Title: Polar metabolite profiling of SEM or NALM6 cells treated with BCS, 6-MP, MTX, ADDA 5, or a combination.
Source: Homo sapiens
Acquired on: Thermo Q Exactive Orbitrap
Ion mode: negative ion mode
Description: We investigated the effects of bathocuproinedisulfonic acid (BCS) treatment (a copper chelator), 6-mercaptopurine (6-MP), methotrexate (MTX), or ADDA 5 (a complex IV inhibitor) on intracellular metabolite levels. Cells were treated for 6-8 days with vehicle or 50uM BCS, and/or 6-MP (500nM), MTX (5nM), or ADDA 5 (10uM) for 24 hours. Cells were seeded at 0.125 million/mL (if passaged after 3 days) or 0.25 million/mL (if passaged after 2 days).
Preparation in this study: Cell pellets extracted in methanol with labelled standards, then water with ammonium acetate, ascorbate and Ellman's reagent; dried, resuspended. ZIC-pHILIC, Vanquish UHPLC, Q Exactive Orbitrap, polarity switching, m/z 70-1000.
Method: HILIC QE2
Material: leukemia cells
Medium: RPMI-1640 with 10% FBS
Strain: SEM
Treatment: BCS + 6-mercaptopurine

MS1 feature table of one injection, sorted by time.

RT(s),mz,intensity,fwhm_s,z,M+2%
513,379.069,3.7e5,12,-,-
513,435.059,3.2e5,8,-,-
513,333.028,3.1e5,9,-,-
513,100.040,3.0e5,10,-,-
513,495.080,2.4e5,4,-,-
513,407.064,2.2e5,7,-,-
513,331.029,2.2e5,8,1,-
513,404.045,2.2e5,6,-,-
513,255.063,2.1e5,10,-,-
513,309.083,1.9e5,11,-,-
513,386.074,1.8e5,4,-,-
513,277.944,1.8e5,7,-,-
514,319.048,5.0e5,9,-,-
514,358.040,2.9e5,11,1,-
514,316.068,1.6e6,11,1,-
514,235.046,1.3e6,8,1,-
514,83.014,1.2e6,13,-,-
514,313.018,9.8e5,6,1,32
514,229.977,9.8e5,9,-,-
514,390.049,7.9e5,9,1,-
514,375.998,6.5e5,8,1,-
514,353.073,4.9e5,8,-,-
514,217.036,4.3e5,12,-,-
514,152.037,3.7e5,29,-,-
514,344.043,3.6e5,7,-,-
514,378.049,3.6e5,9,1,-
514,297.006,2.8e5,4,-,-
514,408.060,2.7e5,13,-,-
514,350.042,2.7e5,7,-,-
514,466.085,2.5e5,9,-,-
514,229.035,2.5e5,4,-,-
514,312.010,2.5e5,6,-,-
514,403.061,2.3e5,9,-,-
514,339.057,2.2e5,4,-,-
514,421.043,2.1e5,4,-,-
514,467.086,2.0e5,6,-,-
514,378.998,1.8e5,6,-,-
515,320.063,2.3e6,15,1,2
515,298.025,1.3e6,6,-,-
515,301.038,3.9e5,9,-,-
